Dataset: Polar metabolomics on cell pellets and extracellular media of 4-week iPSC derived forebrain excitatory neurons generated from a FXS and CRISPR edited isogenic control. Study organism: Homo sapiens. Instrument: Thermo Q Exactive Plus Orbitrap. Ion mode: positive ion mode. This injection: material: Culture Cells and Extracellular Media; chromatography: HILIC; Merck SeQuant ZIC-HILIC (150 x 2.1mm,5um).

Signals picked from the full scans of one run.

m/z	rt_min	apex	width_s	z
140.021	14.17	3.9e4	19	-
103.132	14.17	3.3e4	20	-
389.345	14.20	5.1e4	25	-
183.102	14.20	4.4e4	9	-
75.064	14.20	4.3e4	13	-
258.243	14.20	3.3e4	15	-
582.272	14.22	4.5e4	87	-
121.076	14.22	3.8e4	20	-
192.138	14.24	4.9e4	115	-
173.117	14.24	4.0e4	13	-
263.146	14.24	3.8e4	32	-
142.061	14.24	3.7e4	22	-
218.896	14.24	3.5e4	25	-
220.170	14.24	3.4e4	9	-
192.102	14.27	4.8e4	49	-
97.065	14.27	4.3e4	29	-
120.102	14.27	4.1e4	19	-
160.965	14.27	4.1e4	13	-
198.149	14.29	4.4e4	28	-
197.092	14.29	3.8e4	23	-
182.081	14.29	3.1e4	10	-
112.059	14.32	3.1e4	14	-
184.108	14.34	4.1e4	20	-
106.053	14.34	4.0e4	23	-
111.075	14.34	3.4e4	26	-
219.989	14.36	7.2e4	173	-
85.040	14.36	5.1e4	25	-
196.126	14.36	4.1e4	36	-
212.106	14.36	3.9e4	25	-
199.015	14.36	3.9e4	27	-
116.067	14.41	4.1e4	10	-
114.105	14.41	3.4e4	13	-
160.901	14.44	5.1e4	136	-
274.994	14.44	4.0e4	38	-
133.076	14.44	4.0e4	64	-
135.067	14.44	3.7e4	23	-
195.088	14.46	6.0e4	135	-
600.283	14.46	4.1e4	16	-
241.216	14.46	3.6e4	14	-
242.999	14.46	3.5e4	19	-
166.065	14.49	1.9e5	226	-
203.007	14.49	1.1e5	144	-
280.984	14.49	6.9e4	122	-
143.118	14.49	5.4e4	71	-
244.902	14.49	4.0e4	54	-
98.080	14.49	4.0e4	25	-
212.033	14.51	4.0e4	32	-
126.078	14.53	5.2e4	14	-
115.076	14.53	4.9e4	41	-
237.196	14.53	4.6e4	17	-
164.093	14.53	4.1e4	38	-
211.097	14.53	3.5e4	10	-
176.092	14.53	3.2e4	12	-
90.111	14.56	4.4e4	16	-
182.118	14.56	4.1e4	13	-
142.142	14.56	3.3e4	10	-
177.113	14.56	3.3e4	14	-
219.983	14.58	4.4e4	52	-
101.035	14.58	3.8e4	45	-
97.992	14.61	2.4e5	236	-
151.035	14.61	6.8e4	206	-
145.934	14.61	5.9e4	152	-
275.091	14.61	3.6e4	7	-
209.139	14.61	3.3e4	46	-
122.970	14.63	4.2e4	33	-
222.098	14.63	3.7e4	12	-
150.027	14.65	5.6e4	157	-
133.101	14.65	4.3e4	71	-
392.287	14.65	3.1e4	12	-
122.060	14.68	4.1e4	12	-
429.278	14.68	3.8e4	9	-
212.085	14.68	3.7e4	12	-
179.990	14.68	3.2e4	10	-
284.927	14.70	4.3e4	29	-
273.960	14.70	3.9e4	26	-
378.901	14.70	3.3e4	10	-
163.087	14.70	3.0e4	12	-
266.080	14.73	6.2e4	116	-
140.021	14.73	5.0e4	55	-
159.100	14.73	4.3e4	45	-
165.077	14.73	4.1e4	22	-
196.126	14.73	3.6e4	6	-
155.093	14.73	3.1e4	36	-
197.009	14.75	8.6e4	151	-
157.989	14.75	5.6e4	145	-
213.123	14.75	4.4e4	9	-
188.092	14.75	3.1e4	7	-
297.242	14.77	4.8e4	48	-
181.122	14.77	3.8e4	25	-
155.982	14.77	3.6e4	20	-
124.004	14.80	4.4e4	80	-
135.067	14.80	3.5e4	7	-
85.040	14.80	3.4e4	20	-
164.921	14.80	3.3e4	6	-
133.076	14.82	4.9e4	38	-
150.066	14.82	3.9e4	26	-
227.201	14.82	3.3e4	13	-
170.092	14.85	5.3e4	80	-
96.958	14.85	5.2e4	126	-
147.068	14.85	4.0e4	10	-
